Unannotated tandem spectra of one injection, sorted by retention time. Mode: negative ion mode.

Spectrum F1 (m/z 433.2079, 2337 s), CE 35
143.1429,1|161.1292,5|169.9448,3|176.9825,3|179.0496,10|180.0675,13|181.0628,2|253.2923,3|255.1021,2|256.1408,2|271.0967,100|313.0126,3|314.1107,2|315.1259,5|317.3667,1|332.1654,3|342.0869,3|387.0860,100|389.1642,4|395.8999,3|414.1917,8|415.1574,24

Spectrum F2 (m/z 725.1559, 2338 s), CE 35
477.1313,3|519.1331,100|561.0392,9|585.1907,2|603.0002,3|681.1257,23

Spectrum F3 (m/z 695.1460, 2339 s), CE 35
371.1447,11|397.0752,15|489.2391,16|493.2878,12|514.4951,10|515.6810,29|518.2878,27|532.5734,14|533.3443,25|575.2222,23|604.3388,12|607.1248,15|615.4470,14|633.2853,31|634.2070,18|645.2623,18|650.4362,16|651.2282,90|659.2676,49|663.1844,100|676.5836,28|677.2883,73

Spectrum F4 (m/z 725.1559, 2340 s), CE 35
477.2036,4|519.1797,100|561.2500,8|585.1578,1|603.0901,2|681.0862,19

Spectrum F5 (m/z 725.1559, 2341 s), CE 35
294.8110,2|357.4423,4|386.2780,2|519.2798,33|520.2310,100|549.3784,5|558.3141,2|562.0316,9|574.2549,2|603.8262,4|622.2748,2|629.1933,5|633.7623,2|639.3171,2|640.1235,3|647.4356,2|664.1059,2|665.4713,2|681.2675,3|682.1453,18|707.2918,8|708.4023,3

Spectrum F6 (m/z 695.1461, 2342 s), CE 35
370.2174,7|463.2119,5|518.5549,11|519.2792,11|533.5038,13|551.4340,9|563.5962,11|575.3074,6|605.4202,10|616.9203,16|619.4411,12|634.3184,7|645.3825,26|647.5591,17|650.3155,17|651.2285,100|661.4167,6|663.3222,65|676.4094,9|677.4091,64|678.6824,10|685.5861,7

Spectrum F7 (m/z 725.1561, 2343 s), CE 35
477.1394,3|519.1824,100|561.1146,7|585.1066,2|603.2441,2|680.6889,4|681.3200,10

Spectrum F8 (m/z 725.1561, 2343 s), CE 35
477.0729,4|478.2015,6|519.2128,51|520.1611,100|561.1045,4|562.1440,10|592.1494,1|604.0405,2|663.6165,2|666.5851,1|671.1664,1|681.5490,8|682.2643,12|707.2639,1

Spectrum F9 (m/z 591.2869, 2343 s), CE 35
255.0166,9|285.1944,8|403.0707,16|429.2269,33|441.0394,8|455.3704,30|459.2479,29|471.1079,18|473.6846,16|479.3705,9|481.3066,8|504.3200,12|505.4316,19|529.4109,12|531.5163,9|541.3776,13|545.3478,86|546.7032,17|547.3512,100|549.2912,8|555.2016,16|573.3417,32

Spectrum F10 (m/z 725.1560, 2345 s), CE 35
339.9756,3|391.4734,1|401.2624,1|430.3018,1|477.0948,1|506.2405,1|519.1358,32|520.1650,100|549.3624,3|550.3464,1|562.1462,4|563.3264,2|574.2302,1|581.2105,2|591.8465,2|622.0681,2|666.3228,2|681.5515,2|682.2286,6|690.5314,1|707.4362,4|708.3831,2

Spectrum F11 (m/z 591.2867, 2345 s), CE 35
259.1879,11|314.0151,9|335.0656,9|337.0111,14|386.2178,7|411.0888,26|413.8674,10|423.1494,17|429.3663,9|446.1870,6|459.1960,100|471.1876,19|487.1613,9|501.4150,11|504.3121,42|511.2411,7|531.4717,13|535.2324,17|541.3699,16|547.2062,21|561.0125,12|573.3372,84

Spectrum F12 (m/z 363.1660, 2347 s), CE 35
109.0730,2|112.9384,4|118.9878,3|130.9088,1|139.0055,3|143.0687,2|155.0698,1|161.0741,2|183.1270,100|197.1741,1|199.1602,5|201.1565,40|243.2232,2|317.2197,2|345.2367,29

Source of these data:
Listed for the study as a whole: Petroselinum crispum, blank sample
Acquired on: LTQ-FT (Thermo Fisher Scientific)
Sample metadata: tissue: shoot; treatment: greenhouse grown; organism: Petroselinum crispum
Project: LC-MS analysis of parsley
